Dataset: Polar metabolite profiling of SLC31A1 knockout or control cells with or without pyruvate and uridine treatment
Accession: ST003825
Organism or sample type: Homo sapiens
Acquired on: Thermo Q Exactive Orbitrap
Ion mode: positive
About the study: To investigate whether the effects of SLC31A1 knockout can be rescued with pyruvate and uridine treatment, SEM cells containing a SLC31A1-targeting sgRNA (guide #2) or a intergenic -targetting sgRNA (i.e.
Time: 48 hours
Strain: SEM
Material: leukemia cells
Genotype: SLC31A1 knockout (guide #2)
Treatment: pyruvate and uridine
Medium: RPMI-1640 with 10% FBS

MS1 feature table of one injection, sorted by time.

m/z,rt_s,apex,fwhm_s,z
428.082,599,1.0e5,12,-
251.088,599,1.0e5,15,-
324.058,599,9.8e4,7,-
154.098,599,9.6e4,31,-
255.064,599,8.3e4,9,-
362.107,599,7.5e4,66,-
330.064,599,7.2e4,15,-
127.050,599,6.5e4,71,-
201.087,599,5.5e4,38,-
757.080,600,2.2e5,12,1
615.150,600,1.7e5,12,-
359.108,600,1.5e5,31,-
216.087,600,9.6e4,24,-
197.045,600,9.4e4,28,-
234.108,600,8.8e4,16,-
177.066,600,8.2e4,42,-
260.053,600,7.9e4,7,-
351.091,600,7.2e4,59,-
398.128,600,6.7e4,53,-
178.071,600,6.3e4,29,-
338.118,602,2.6e5,65,-
658.024,602,1.1e5,15,-
127.039,602,7.4e4,68,-
422.127,602,6.6e4,35,-
433.107,602,4.1e4,9,-
429.060,602,4.1e4,11,-
231.011,603,3.0e5,14,-
325.075,603,2.3e5,27,-
173.056,603,1.7e5,27,-
414.076,603,1.3e5,15,-
209.003,603,1.0e5,21,-
244.045,603,8.7e4,21,-
322.124,603,8.3e4,16,-
490.139,603,7.0e4,22,-
371.059,603,6.5e4,19,-
170.045,603,5.2e4,14,-
322.076,605,3.4e5,30,-
324.091,605,2.8e5,59,-
184.139,605,1.5e5,6,-
307.076,605,1.3e5,18,-
